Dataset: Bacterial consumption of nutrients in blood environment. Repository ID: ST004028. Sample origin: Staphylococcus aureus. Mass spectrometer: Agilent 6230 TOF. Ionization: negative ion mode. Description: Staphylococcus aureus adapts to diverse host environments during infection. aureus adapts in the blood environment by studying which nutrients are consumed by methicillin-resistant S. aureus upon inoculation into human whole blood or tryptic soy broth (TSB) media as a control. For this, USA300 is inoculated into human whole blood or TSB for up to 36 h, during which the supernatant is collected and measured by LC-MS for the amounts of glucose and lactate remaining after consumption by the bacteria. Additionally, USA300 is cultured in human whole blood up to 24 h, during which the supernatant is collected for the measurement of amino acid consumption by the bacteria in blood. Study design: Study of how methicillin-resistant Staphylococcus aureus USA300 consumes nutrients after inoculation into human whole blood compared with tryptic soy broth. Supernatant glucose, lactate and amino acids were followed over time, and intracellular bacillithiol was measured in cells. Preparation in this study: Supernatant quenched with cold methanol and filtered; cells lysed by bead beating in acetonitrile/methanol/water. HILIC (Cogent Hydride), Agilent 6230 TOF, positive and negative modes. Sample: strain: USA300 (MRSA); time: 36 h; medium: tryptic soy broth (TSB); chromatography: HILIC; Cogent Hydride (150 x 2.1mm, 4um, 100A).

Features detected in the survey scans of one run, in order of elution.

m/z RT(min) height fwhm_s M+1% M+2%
296.973 15.26 5.9e3 21 - -
210.960 15.33 2.5e4 9 - -
1021.618 15.33 8.8e3 9 - -
298.909 15.33 6.4e3 4 - -
174.827 15.36 2.3e4 123 - -
199.804 15.36 1.7e4 140 - -
296.911 15.38 1.4e4 12 - -
197.807 15.40 3.3e4 139 - -
238.858 15.40 2.0e4 122 - -
163.839 15.40 1.5e4 126 - -
174.982 15.40 1.1e4 23 - -
259.815 15.41 3.0e4 139 9 18
175.980 15.43 1.8e4 132 - -
315.833 15.43 1.5e4 125 - -
213.879 15.43 6.7e3 120 - -
424.903 15.43 5.8e3 101 - -
158.845 15.45 2.9e4 138 - -
195.810 15.45 2.7e4 140 - -
269.130 15.45 8.5e3 74 - -
298.903 15.45 8.2e3 7 - -
187.860 15.46 2.6e4 107 - -
166.832 15.46 1.7e4 126 - -
168.835 15.48 3.8e4 125 - -
356.918 15.48 2.4e4 140 - -
189.857 15.48 1.6e4 116 - -
240.855 15.48 1.3e4 123 - -
167.835 15.48 1.2e4 118 - -
136.862 15.50 1.1e4 141 - -
176.826 15.50 7.4e3 121 - -
330.920 15.51 1.3e4 134 - -
156.014 15.51 6.1e3 175 - -
210.930 15.55 2.6e4 20 - -
111.865 15.55 1.1e4 8 - -
210.967 15.56 3.1e4 20 - -
1038.013 15.56 6.6e3 9 - -
137.006 15.56 6.5e3 74 - -
222.892 15.56 6.0e3 12 - -
414.976 15.58 7.5e3 14 - -
134.867 15.60 2.5e4 21 - -
129.975 15.63 2.6e4 15 - -
90.134 15.63 1.3e4 6 - -
238.930 15.63 1.3e4 277 - -
153.973 15.63 9.6e3 18 - -
249.962 15.64 2.1e4 20 - -
154.971 15.64 1.2e4 19 - -
235.032 15.64 7.1e3 186 - -
1037.996 15.64 6.6e3 9 - -
216.934 15.64 6.4e3 16 - -
286.861 15.66 1.0e4 383 - -
286.027 15.66 7.4e3 17 - -
374.916 15.68 6.4e3 6 - -
103.975 15.69 1.0e4 16 - -
164.941 15.71 1.7e4 40 - -
192.939 15.74 6.2e3 34 - -
90.131 15.78 1.3e4 11 - -
209.970 15.79 2.5e4 65 - -
154.897 15.79 9.1e3 16 - -
266.804 15.84 6.6e3 162 - -
236.962 15.86 1.2e4 46 - -
1037.996 15.86 8.3e3 5 - -
222.890 15.86 6.7e3 19 - -
357.022 15.88 9.2e3 66 - -
296.906 15.89 1.1e4 12 - -
414.974 15.89 8.5e3 17 - -
298.900 15.89 6.6e3 23 - -
358.927 15.91 1.4e4 97 - -
340.925 15.91 5.9e3 64 - -
136.863 15.96 8.1e3 14 - -
1038.009 15.96 6.9e3 6 - -
212.848 16.03 6.3e3 9 - -
164.937 16.04 1.2e4 31 - -
1038.002 16.13 7.4e3 21 - -
90.134 16.14 1.3e4 16 - -
296.908 16.14 9.8e3 20 - -
239.829 16.14 6.0e3 28 - -
154.895 16.21 8.0e3 28 - -
211.930 16.21 6.2e3 120 - -
63.986 16.23 8.4e3 308 - -
237.958 16.26 5.7e3 6 - -
1035.797 16.43 6.7e3 10 - -
209.972 16.48 2.3e4 13 - -
192.940 16.49 6.7e3 42 - -
237.954 16.51 6.6e3 48 - -
90.130 16.53 1.3e4 10 - -
296.904 16.54 1.0e4 26 - -
212.843 16.54 5.8e3 6 - -
298.896 16.59 5.7e3 25 - -
209.971 16.73 2.3e4 18 - -
246.924 16.79 7.7e3 18 - -
90.134 16.81 1.3e4 10 - -
354.011 16.81 6.4e3 418 - -
209.969 16.86 2.3e4 30 - -
212.847 16.86 5.9e3 18 - -
1021.630 16.93 9.6e3 22 - -
90.129 16.98 1.3e4 9 - -
241.826 16.99 5.7e3 15 - -
90.134 17.04 1.3e4 9 - -
357.011 17.04 8.6e3 46 - -
212.843 17.13 6.2e3 24 - -
1037.999 17.16 8.6e3 81 - -
154.890 17.18 8.3e3 9 - -
111.854 17.26 1.1e4 10 - -
242.852 17.28 6.4e3 33 - -
237.950 17.28 6.3e3 7 - -
237.954 17.29 6.7e3 70 - -
90.130 17.31 1.3e4 38 - -
270.800 17.34 7.6e3 124 - -
209.972 17.38 2.1e4 9 - -
212.845 17.39 6.7e3 16 - -
239.835 17.39 5.9e3 24 - -
241.826 17.41 5.8e3 10 - -
1022.785 17.43 7.0e3 12 - -
162.907 17.44 3.4e4 13 - -
336.788 17.46 6.9e3 263 - -
111.863 17.48 9.8e3 10 - -
154.886 17.48 9.7e3 9 - -
154.890 17.63 9.2e3 12 - -
209.969 17.64 2.2e4 19 - -
1022.799 17.66 6.6e3 8 - -
1038.014 17.66 5.8e3 6 - -
241.826 17.71 5.7e3 16 - -
357.009 17.74 8.3e3 48 - -
212.843 17.74 6.1e3 19 - -
154.887 17.76 8.8e3 26 - -
222.874 17.76 6.6e3 11 - -
172.861 17.83 1.3e4 241 - -
170.865 17.84 2.1e4 432 - -
209.971 17.93 2.3e4 15 - -
239.834 17.94 6.3e3 16 - -
162.907 17.96 3.6e4 4 - -
240.956 17.96 7.8e3 68 - -
212.846 17.98 6.0e3 30 - -
141.867 18.13 5.7e3 128 - -
222.877 18.16 5.7e3 11 - -
90.131 18.18 1.3e4 11 - -
346.817 18.19 6.5e3 471 - -
239.833 18.19 6.1e3 24 - -
111.859 18.21 1.1e4 16 - -
111.867 18.24 9.8e3 10 - -
296.902 18.24 8.3e3 55 - -
237.953 18.24 6.8e3 15 - -
1021.647 18.26 8.9e3 6 - -
162.906 18.29 3.6e4 11 - -
222.878 18.29 6.1e3 8 - -
154.887 18.31 9.4e3 37 - -
209.969 18.34 2.2e4 42 - -
1035.779 18.34 5.8e3 14 - -
212.842 18.43 7.3e3 67 - -
1021.612 18.44 9.4e3 14 - -
237.952 18.46 6.8e3 22 - -
235.032 18.49 6.4e3 57 - -
357.011 18.51 8.1e3 18 - -
240.952 18.51 7.3e3 13 - -
222.874 18.53 6.9e3 7 - -
90.131 18.64 1.3e4 22 - -
357.006 18.81 8.1e3 32 - -
296.901 18.81 7.5e3 18 - -
271.956 18.81 5.9e3 236 - -
90.134 18.88 1.3e4 10 - -
154.888 18.88 9.9e3 86 - -
1021.640 18.89 9.9e3 17 - -
296.906 18.96 7.8e3 19 - -
90.131 19.01 1.3e4 24 - -
209.972 19.03 2.1e4 7 - -
209.933 19.03 1.1e4 7 - -
209.969 19.04 2.5e4 23 - -
240.956 19.13 7.6e3 20 - -
357.010 19.13 7.4e3 17 - -
235.032 19.13 6.7e3 87 - -
1022.798 19.16 7.0e3 8 - -
1035.805 19.16 6.9e3 10 - -
298.892 19.23 5.8e3 40 - -
103.972 19.29 5.7e3 42 - -
237.953 19.36 7.9e3 68 - -
209.969 19.53 2.4e4 24 - -
1022.800 19.54 6.6e3 9 - -
90.133 19.58 1.3e4 8 - -
222.873 19.59 6.7e3 14 - -
1021.606 19.64 9.3e3 8 - -
209.933 19.66 1.1e4 11 - -
154.885 19.69 8.7e3 7 - -
192.940 19.69 7.3e3 9 - -
280.830 19.69 6.6e3 240 - -
240.955 19.71 8.6e3 13 - -
296.907 19.71 7.6e3 11 - -
1022.784 19.74 7.3e3 10 - -
185.858 19.77 5.8e3 13 - -
296.902 19.81 8.9e3 19 - -
90.135 19.86 1.3e4 11 - -
1022.791 19.89 6.4e3 11 - -
222.873 19.89 6.0e3 13 - -
209.934 19.92 1.2e4 8 - -
296.907 19.92 8.4e3 17 - -
1021.625 19.97 9.0e3 22 - -
1038.000 19.97 9.0e3 132 - -
154.971 19.97 6.0e3 69 - -
209.969 20.01 2.4e4 34 - -
90.128 20.16 1.3e4 8 - -
280.830 20.27 7.0e3 123 - -
90.130 20.36 1.3e4 6 - -
271.955 20.36 6.1e3 115 - -
240.956 20.41 7.2e3 10 - -
209.933 20.46 1.5e4 26 - -
236.961 20.46 1.3e4 308 - -
222.874 20.46 6.6e3 38 - -
1022.786 20.47 6.6e3 14 - -
212.841 20.52 6.5e3 20 - -
209.971 20.54 2.4e4 26 - -
192.939 20.54 7.2e3 7 - -
296.904 20.66 8.9e3 37 - -
1021.629 20.72 9.8e3 22 - -
212.844 20.76 5.8e3 7 - -
365.032 20.82 5.9e3 363 - -
222.874 20.84 6.3e3 25 - -
90.136 20.89 1.4e4 7 - -
209.967 20.92 2.4e4 12 - -
172.860 20.96 1.1e4 86 - -
366.916 21.02 5.8e3 72 - -
296.906 21.04 8.2e3 23 - -
240.956 21.04 7.4e3 20 - -
154.886 21.06 9.7e3 71 - -
209.971 21.07 2.5e4 11 - -
241.826 21.09 6.3e3 15 - -
192.942 21.11 7.6e3 14 - -
296.908 21.11 7.0e3 17 - -
246.926 21.12 5.9e3 101 - -
111.861 21.21 1.0e4 6 - -
289.948 21.31 5.9e3 17 - -
240.951 21.34 6.1e3 15 - -
209.972 21.36 2.5e4 20 - -
1022.786 21.36 6.7e3 6 - -
90.128 21.37 1.3e4 6 - -
1022.796 21.49 6.5e3 6 - -
296.903 21.52 7.9e3 8 - -
222.872 21.52 6.2e3 20 - -
209.933 21.56 1.4e4 20 - -
1038.001 21.69 7.6e3 48 - -
1022.787 21.71 6.8e3 12 - -
209.968 21.74 2.5e4 18 - -
209.933 21.79 1.5e4 32 - -
240.949 21.79 6.2e3 10 - -
241.826 21.81 5.8e3 82 - -
90.133 21.82 1.3e4 23 - -
222.874 21.82 7.5e3 81 - -
211.931 21.82 6.9e3 95 - -
209.972 21.84 2.3e4 32 - -
296.907 21.91 8.6e3 28 - -
237.954 21.94 7.2e3 7 - -
154.884 21.97 9.0e3 8 - -
240.956 21.97 6.5e3 50 - -
1021.599 22.11 8.9e3 9 - -
358.926 22.12 7.5e3 160 - -
172.859 22.22 9.7e3 12 - -
209.967 22.27 2.5e4 13 - -
212.842 22.36 6.8e3 119 - -
154.971 22.36 6.5e3 100 - -
296.905 22.41 7.8e3 27 - -
1022.801 22.44 6.5e3 7 - -
296.910 22.49 7.0e3 11 - -
323.071 22.51 5.9e3 72 - -
209.933 22.54 1.5e4 17 - -
239.831 22.57 6.0e3 25 - -
280.830 22.59 6.4e3 70 - -
209.972 22.64 2.4e4 17 - -
172.859 22.67 9.8e3 31 - -
154.886 22.69 1.0e4 93 - -
1021.625 22.69 9.5e3 12 - -
1038.000 22.69 7.6e3 29 - -
296.908 22.87 8.3e3 7 - -
1022.799 22.87 7.0e3 10 - -
240.952 22.89 6.6e3 28 - -
192.941 22.91 8.4e3 120 - -
1038.003 22.97 8.3e3 47 - -
366.916 22.97 6.0e3 34 - -
1022.789 23.01 6.7e3 20 - -
111.864 23.04 1.0e4 12 - -
296.903 23.12 8.0e3 15 - -
298.893 23.12 5.8e3 58 - -
348.927 23.14 6.3e3 78 - -
240.952 23.16 7.1e3 25 - -
235.032 23.19 8.5e3 190 - -
239.832 23.19 5.7e3 5 - -
1021.632 23.39 9.7e3 33 - -
296.908 23.46 7.4e3 19 - -
174.980 23.49 5.8e3 17 - -
209.967 23.57 2.4e4 7 - -
164.916 23.57 6.4e3 13 - -
1037.990 23.66 7.2e3 11 - -
240.953 23.67 6.9e3 11 - -
209.933 23.72 1.6e4 63 - -
154.972 23.72 6.3e3 55 - -
212.928 23.74 6.4e3 10 - -
222.874 23.74 6.2e3 32 - -
296.903 23.84 8.5e3 17 - -
1038.000 23.87 8.5e3 12 - -
